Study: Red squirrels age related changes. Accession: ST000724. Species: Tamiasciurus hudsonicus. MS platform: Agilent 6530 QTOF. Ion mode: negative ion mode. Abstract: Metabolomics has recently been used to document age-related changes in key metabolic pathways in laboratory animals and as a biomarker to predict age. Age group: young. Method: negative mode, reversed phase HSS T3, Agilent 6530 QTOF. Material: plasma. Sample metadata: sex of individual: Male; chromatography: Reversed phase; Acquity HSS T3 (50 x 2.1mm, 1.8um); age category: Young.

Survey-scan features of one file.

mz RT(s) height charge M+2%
568.365 1362 7.7e5 1 6
508.342 1362 9.2e3 1 7
480.312 1362 3.6e5 1 4
241.217 1363 7.5e3 1 -
560.333 1363 2.2e4 - -
327.233 1364 8.6e4 1 3
636.351 1364 2.4e4 1 9
395.222 1364 7.6e3 - -
850.597 1364 6.8e3 1 -
826.598 1364 2.4e4 1 -
635.510 1364 1.1e4 1 24
303.234 1365 3.3e5 1 3
371.221 1365 2.7e4 1 -
802.598 1365 2.0e4 1 16
629.455 1365 9.2e3 1 -
710.422 1365 7.9e3 1 33
605.456 1365 1.9e4 1 14
339.207 1365 1.4e4 1 27
311.169 1365 1.0e4 1 9
666.398 1365 8.4e3 1 25
279.233 1366 6.2e5 1 2
347.221 1366 5.6e4 1 4
581.455 1366 3.3e4 1 -
379.159 1366 2.7e4 1 9
642.397 1366 2.4e4 1 18
611.508 1366 2.2e4 1 18
625.524 1366 2.1e4 1 -
315.209 1366 2.1e4 1 29
398.133 1366 2.0e4 1 40
686.422 1366 1.6e4 1 21
337.190 1366 1.4e4 1 -
325.238 1366 1.0e4 1 -
649.446 1366 9.4e3 - -
116.928 1366 9.1e3 - -
895.631 1366 7.8e3 1 70
594.378 1366 2.7e4 1 9
415.208 1366 8.9e3 1 -
506.325 1366 6.3e3 1 -
473.306 1367 1.4e4 1 -
452.187 1367 1.1e4 1 12
427.164 1368 7.6e3 1 43
267.233 1368 7.3e3 - -
369.242 1369 7.4e3 - -
829.657 1369 6.8e3 1 48
367.245 1369 1.6e4 - -
464.315 1370 4.5e4 1 6
377.273 1370 5.3e4 1 11
445.333 1370 2.9e4 1 8
391.289 1371 8.2e4 1 8
582.379 1371 6.1e4 1 6
572.348 1371 1.1e4 1 39
650.367 1371 6.7e3 - -
554.383 1372 1.4e4 1 8
428.188 1372 1.2e4 - -
466.330 1373 2.4e4 - -
587.507 1373 9.5e3 1 -
255.233 1373 2.5e5 1 2
305.248 1373 5.0e4 1 3
130.944 1373 4.4e4 - -
323.220 1373 4.0e4 1 -
355.158 1373 2.9e4 1 10
601.520 1373 2.6e4 1 14
374.132 1373 2.6e4 1 36
594.396 1373 2.4e4 1 18
638.422 1373 2.2e4 1 -
533.455 1373 2.1e4 1 7
301.238 1373 1.7e4 1 -
313.192 1373 1.3e4 1 36
391.208 1373 1.0e4 - -
382.262 1373 7.4e3 - -
373.236 1373 6.4e3 - -
329.249 1374 3.6e4 1 3
403.164 1375 8.9e3 1 57
281.249 1378 4.5e5 1 2
349.236 1378 4.4e4 1 4
381.174 1378 3.6e4 1 10
381.260 1378 2.7e4 - -
585.487 1378 2.6e4 1 9
646.428 1378 2.4e4 1 20
400.149 1378 2.4e4 1 39
627.539 1378 2.2e4 1 15
690.453 1378 2.0e4 1 20
317.225 1378 1.6e4 1 32
339.207 1378 1.5e4 1 35
653.474 1378 1.3e4 1 -
522.286 1378 1.3e4 1 -
327.254 1378 1.2e4 1 -
417.223 1378 1.2e4 1 -
659.550 1378 1.9e4 1 41
755.525 1379 1.8e4 1 21
596.393 1380 3.0e4 1 -
454.203 1380 1.4e4 1 12
429.180 1380 1.0e4 1 42
419.153 1380 6.6e3 1 72
331.264 1380 1.2e4 1 -
383.257 1381 1.1e4 - -
269.249 1383 2.1e4 1 -
307.264 1384 2.7e4 1 -
861.551 1386 2.1e4 - -
862.554 1388 1.0e4 1 17
217.952 1391 8.6e3 - -
293.179 1391 1.4e4 1 8
694.486 1394 2.3e4 1 18
412.193 1394 8.0e3 - -
283.265 1394 1.8e5 1 2
383.190 1394 2.7e4 1 11
351.252 1394 2.3e4 1 3
402.165 1394 1.4e4 1 40
650.459 1394 1.3e4 - -
329.270 1394 8.8e3 1 -
419.241 1394 8.6e3 1 -
651.471 1394 8.2e3 - -
341.223 1394 7.9e3 1 35
589.516 1395 7.6e3 1 -
456.219 1396 1.8e4 1 10
431.195 1396 1.2e4 1 -
635.411 1397 6.5e3 1 -
624.425 1399 2.2e4 1 7
309.280 1399 1.7e4 1 -
144.923 1407 1.3e4 - -
857.519 1418 1.0e4 - -
719.534 1420 1.9e4 1 10
311.295 1420 9.0e3 1 -
652.456 1423 1.3e4 1 11
557.457 1425 6.6e3 1 9
745.551 1426 3.5e4 1 13
735.522 1426 6.9e3 1 45
818.555 1428 6.6e3 1 16
765.576 1428 1.1e4 1 17
733.551 1432 4.9e4 1 11
723.521 1432 9.7e3 1 41
801.539 1432 8.3e3 1 14
100.934 1435 3.2e4 - -
421.227 1435 2.4e4 1 9
325.184 1435 7.4e3 1 -
581.366 1436 1.8e5 1 42
305.179 1436 2.0e4 1 7
591.394 1436 9.2e3 1 15
163.899 1436 6.3e3 - -
734.536 1437 6.6e3 1 45
744.563 1438 6.6e3 1 15
824.546 1439 6.9e4 1 14
892.533 1439 1.3e4 1 18
814.517 1440 1.1e4 1 47
217.952 1440 2.0e4 - -
173.959 1442 6.3e3 - -
659.514 1445 1.1e4 1 -
737.538 1445 3.1e4 1 42
815.553 1445 2.8e4 1 13
747.568 1446 2.8e5 1 11
833.519 1446 1.5e4 1 19
883.539 1447 6.8e3 1 -
874.558 1447 1.2e4 1 20
600.521 1449 9.2e3 1 10
788.976 1449 8.3e3 - -
850.562 1450 9.0e4 1 15
918.549 1450 1.5e4 1 16
840.532 1450 1.1e4 1 48
788.546 1451 1.2e4 1 -
762.509 1452 1.9e4 1 14
491.360 1452 9.2e3 1 17
826.563 1453 1.4e5 1 14
800.547 1453 9.4e4 1 12
712.493 1453 7.7e3 1 14
817.538 1453 6.4e3 - -
738.509 1453 5.2e4 1 14
790.519 1453 9.5e3 1 42
868.535 1454 8.5e3 1 19
773.581 1455 1.2e4 1 13
776.544 1457 8.6e3 1 18
749.581 1459 2.0e4 1 15
850.562 1461 1.0e5 1 -
918.548 1461 1.5e4 1 22
840.532 1461 1.2e4 1 44
762.513 1461 4.0e4 1 -
761.583 1462 1.2e4 - -
876.576 1462 7.7e3 1 17
173.926 1462 7.1e3 - -
852.572 1462 2.0e4 1 11
894.549 1463 1.7e4 1 16
826.563 1464 2.7e5 1 13
816.533 1464 2.1e4 1 43
738.509 1466 1.8e5 1 11
746.514 1467 4.2e4 1 13
802.563 1468 4.2e5 1 12
714.510 1468 1.9e5 1 10
788.525 1469 9.1e4 1 13
792.533 1469 2.5e4 1 41
876.576 1469 7.3e3 1 20
582.511 1469 5.4e4 1 9
722.513 1469 1.1e4 1 13
696.499 1469 8.8e3 1 16
572.482 1470 7.4e3 1 38
870.549 1470 1.6e4 1 15
173.928 1471 8.4e3 - -
920.563 1472 1.1e4 1 21
852.577 1473 1.3e5 1 15
842.547 1473 1.1e4 1 46
764.525 1474 1.8e5 1 12
828.578 1476 2.5e5 1 13
818.549 1476 1.7e4 1 46
740.525 1476 2.0e5 1 11
896.564 1478 1.6e4 1 -
775.597 1481 4.1e4 - -
746.514 1481 3.8e4 1 -
687.545 1481 1.1e4 1 11
608.526 1481 8.5e3 1 9
777.571 1481 7.2e3 - -
741.529 1481 4.3e4 1 8
516.280 1481 7.3e3 1 -
852.578 1482 3.7e4 1 -
861.551 1482 3.5e4 1 20
833.521 1482 2.9e4 1 17
144.923 1482 2.5e4 - -
887.563 1482 1.7e4 1 20
325.184 1482 1.3e4 1 8
857.521 1482 9.6e3 1 -
810.565 1482 9.1e3 1 -
764.526 1482 1.7e5 1 15
112.986 1482 7.6e4 1 2
885.551 1482 2.9e4 1 -
710.514 1482 2.1e4 1 15
883.536 1482 1.4e4 1 -
485.274 1482 1.3e4 - -
465.305 1482 8.8e3 1 10
832.521 1482 8.2e3 - -
486.278 1482 7.1e3 1 34
722.515 1483 3.1e5 1 13
790.529 1483 2.9e4 1 23
878.591 1483 1.3e4 1 20
768.549 1483 6.8e3 1 28
100.934 1483 5.4e4 1 6
752.525 1483 4.4e4 1 15
584.527 1483 4.2e4 1 9
840.576 1483 3.3e4 1 -
574.497 1483 1.7e4 1 40
130.944 1484 6.4e4 1 5
514.276 1484 6.0e4 1 -
748.529 1484 2.1e4 1 -
772.530 1484 3.3e4 1 22
778.560 1484 1.9e4 1 17
628.553 1485 9.4e3 1 -
816.577 1487 5.7e4 1 -
884.560 1487 8.8e3 - -
698.514 1487 1.1e4 1 -
854.592 1488 2.6e4 1 -
728.526 1488 9.4e3 1 14
173.926 1489 9.0e3 - -
828.578 1489 1.2e5 1 13
818.556 1489 1.4e4 1 41
740.525 1490 3.3e4 1 15
812.581 1490 8.7e3 1 16
790.543 1492 1.3e4 1 -
748.531 1493 7.4e4 1 13
760.529 1493 1.4e4 1 15
788.581 1493 6.9e3 1 -
804.579 1494 2.6e5 1 12
794.548 1494 2.3e4 1 42
716.524 1494 3.7e4 1 10
700.528 1494 2.0e4 1 11
774.544 1494 1.1e4 1 18
724.529 1495 2.7e4 1 13
872.564 1496 1.7e4 1 17
217.952 1497 1.6e4 1 6
736.529 1498 1.1e4 1 -
838.598 1499 1.5e4 1 18
878.594 1499 8.7e4 1 18
946.580 1499 1.2e4 1 20
868.565 1499 8.8e3 1 52
790.541 1501 5.6e4 1 14
814.596 1501 6.7e3 1 24
750.543 1502 1.0e4 1 15
898.579 1502 8.1e3 1 17
748.529 1503 1.2e4 1 -
922.579 1503 7.5e3 1 20
712.529 1503 6.3e3 1 16
726.544 1504 1.7e4 1 12
774.543 1504 7.2e3 1 -
854.594 1504 2.6e5 1 14
844.563 1504 1.4e4 1 47
736.528 1505 1.6e4 1 -
766.541 1507 6.5e5 1 12
738.542 1507 7.4e3 1 22
762.544 1507 6.5e3 1 19
830.594 1509 2.6e5 1 13
712.529 1509 8.3e3 1 -
742.541 1510 6.1e5 1 12
724.529 1511 8.4e4 1 13
820.565 1511 1.7e4 1 46
750.544 1511 9.6e3 1 17
610.541 1512 2.3e4 1 10
600.513 1512 6.3e3 1 43
898.579 1513 1.5e4 1 19
880.607 1514 1.2e4 1 -
173.930 1516 1.3e4 - -
818.592 1517 2.0e4 1 -
217.952 1518 1.7e4 - -
726.544 1522 1.7e4 1 14
790.596 1523 8.6e3 1 -
774.545 1524 2.9e4 1 -
803.628 1525 2.1e4 1 16
924.595 1525 1.4e4 1 -
856.609 1526 8.7e4 1 16
846.581 1526 1.0e4 1 42
129.936 1526 1.1e4 - -
768.556 1526 9.3e3 1 20
173.928 1527 1.2e4 - -
859.560 1527 6.4e3 - -
880.608 1527 2.1e4 1 17
792.556 1528 8.6e3 - -
750.546 1530 1.1e5 1 12
818.534 1530 7.2e3 1 -
868.607 1532 8.2e3 1 22
806.592 1532 1.1e4 1 -
776.561 1534 1.5e4 1 17
646.555 1534 8.8e3 1 39
726.545 1535 4.2e4 1 14
742.531 1535 9.7e3 1 17
844.606 1535 1.7e4 1 -
794.533 1535 6.9e3 1 -
840.614 1540 1.9e4 1 16
173.928 1542 1.2e4 - -
901.597 1542 7.8e3 1 -
752.561 1543 1.2e5 1 11
822.579 1543 1.4e4 1 -
832.609 1544 1.4e5 1 13
744.556 1544 3.3e4 1 12
824.579 1544 6.4e3 1 16
816.613 1545 1.6e4 1 17
728.562 1545 1.1e5 1 11
900.595 1545 1.5e4 - -
796.549 1547 6.4e3 1 17
855.659 1549 8.9e3 1 -
926.610 1559 6.4e3 1 22
858.624 1560 2.4e4 1 19
638.573 1570 6.5e3 1 10
628.545 1571 1.4e4 1 40
724.519 1571 1.3e4 1 19
653.492 1572 8.5e3 1 46
899.646 1589 6.9e3 1 18
831.660 1589 2.3e4 1 15
730.576 1589 8.8e3 1 13
173.930 1596 6.5e3 - -
857.676 1598 1.7e4 1 19
770.561 1603 1.5e4 1 22
845.676 1630 8.8e3 1 19
752.551 1654 1.8e4 1 21
656.576 1654 1.1e4 1 39
778.567 1667 6.9e3 1 27
473.283 1671 1.7e4 1 -
859.691 1678 1.1e4 1 19
835.534 1694 9.9e3 1 -
798.592 1700 6.3e3 1 25
766.566 1709 9.7e3 - -
685.610 1773 6.8e3 - -
780.582 1774 2.2e4 1 21
684.607 1775 1.4e4 - -
686.607 1775 6.6e3 1 10
